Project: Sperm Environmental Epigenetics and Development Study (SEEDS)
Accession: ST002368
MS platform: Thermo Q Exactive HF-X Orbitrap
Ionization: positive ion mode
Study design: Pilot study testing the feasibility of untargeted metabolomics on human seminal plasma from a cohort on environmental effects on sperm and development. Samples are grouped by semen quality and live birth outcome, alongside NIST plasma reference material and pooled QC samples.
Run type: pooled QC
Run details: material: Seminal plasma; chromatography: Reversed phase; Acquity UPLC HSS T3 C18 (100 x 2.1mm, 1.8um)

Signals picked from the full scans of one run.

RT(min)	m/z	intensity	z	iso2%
7.32	616.1242	2.3e6	-	-
7.32	817.8399	2.1e6	-	-
7.32	878.1006	2.0e6	-	-
7.32	616.7258	1.8e6	-	-
7.32	217.1071	1.6e6	-	-
7.32	878.2678	1.1e6	-	-
7.32	818.4122	1.0e6	-	-
7.32	737.6165	1.0e6	-	-
7.34	606.0614	2.6e7	-	-
7.34	239.0889	9.3e6	-	-
7.34	481.3272	3.2e6	1	-
7.34	703.6886	1.3e6	-	-
7.34	657.3684	1.1e6	2	-
7.37	173.0288	2.1e7	-	-
7.37	163.9766	1.8e7	-	-
7.37	166.9849	1.0e7	-	-
7.37	134.9965	9.3e6	-	-
7.37	508.3019	6.8e6	-	-
7.37	226.1413	1.4e6	-	-
7.37	548.0438	1.1e6	2	-
7.37	194.1154	1.0e6	-	-
7.39	594.9055	2.2e6	-	-
7.42	497.3221	2.7e6	-	-
7.42	714.6188	2.0e6	-	-
7.42	392.1813	1.7e6	-	-
7.42	714.8696	1.7e6	-	-
7.42	620.7049	1.6e6	-	-
7.42	572.0970	1.6e6	-	-
7.45	625.1236	2.8e6	-	-
7.45	800.4001	2.7e6	3	-
7.45	211.1440	2.0e6	-	-
7.45	625.3241	1.5e6	-	-
7.45	780.3995	1.3e6	-	-
7.47	118.1226	1.8e7	-	-
7.47	166.9849	1.1e7	-	-
7.47	546.2596	8.9e6	2	-
7.47	624.9226	3.9e6	-	-
7.47	624.7214	3.4e6	1	-
7.47	886.0561	2.6e6	-	-
7.47	780.9013	2.2e6	-	-
7.47	624.5207	1.9e6	-	-
7.47	780.6501	1.9e6	2	-
7.50	271.1150	3.9e6	-	-
7.53	163.9766	1.7e7	-	-
7.53	410.2533	1.6e7	-	-
7.53	480.2590	7.6e6	-	-
7.55	902.8602	2.3e6	-	-
7.55	620.5045	2.1e6	-	-
7.55	752.5508	2.0e6	3	-
7.55	903.2614	1.9e6	-	-
7.55	903.4623	1.6e6	-	-
7.55	752.3840	1.2e6	3	-
7.55	625.5251	1.0e6	-	-
7.55	781.4040	1.0e6	-	-
7.55	902.6600	8.4e5	1	-
7.58	833.7471	5.0e6	3	-
7.58	833.5800	4.7e6	3	-
7.58	617.3144	2.7e6	-	-
7.58	903.0612	2.2e6	-	-
7.58	583.7750	1.2e6	2	-
7.58	225.1096	9.5e5	-	-
7.61	741.1799	2.4e7	-	-
7.61	740.9794	2.4e7	-	-
7.61	741.3803	1.9e7	-	-
7.61	740.7788	1.3e7	-	-
7.61	741.5810	1.1e7	-	-
7.61	925.9731	6.8e6	-	-
7.61	926.2238	6.4e6	-	-
7.61	606.3077	3.8e6	-	-
7.61	521.2570	3.2e6	-	-
7.61	754.9912	2.6e6	-	-
7.61	606.5579	2.6e6	-	-
7.61	754.7909	2.3e6	-	-
7.61	755.1920	2.0e6	-	-
7.61	606.8089	1.2e6	-	-
7.61	807.7401	1.1e6	-	-
7.63	173.0288	2.1e7	-	-
7.63	749.9853	9.2e6	-	-
7.63	749.7845	6.7e6	-	-
7.63	394.2586	5.0e6	1	-
7.63	749.5841	3.7e6	1	-
7.63	624.7213	2.0e6	-	-
7.66	508.3019	2.7e7	1	-
7.66	750.1857	5.0e6	-	-
7.66	311.1963	2.6e6	-	-
7.66	577.7967	2.3e6	-	-
7.66	714.8649	1.5e6	-	-
7.66	572.2938	9.0e5	-	-
7.69	134.9965	8.8e6	-	-
7.69	203.1277	5.5e6	-	-
7.69	171.1016	1.7e6	-	-
7.69	143.1068	1.3e6	-	-
7.69	111.0805	1.0e6	-	-
7.71	612.7111	1.4e7	-	-
7.71	396.2742	4.8e6	1	-
7.71	899.6602	4.1e6	-	-
7.71	899.4603	4.1e6	-	-
7.71	899.2591	3.6e6	-	-
7.71	749.7173	3.1e6	-	-
7.71	749.5500	2.7e6	3	-
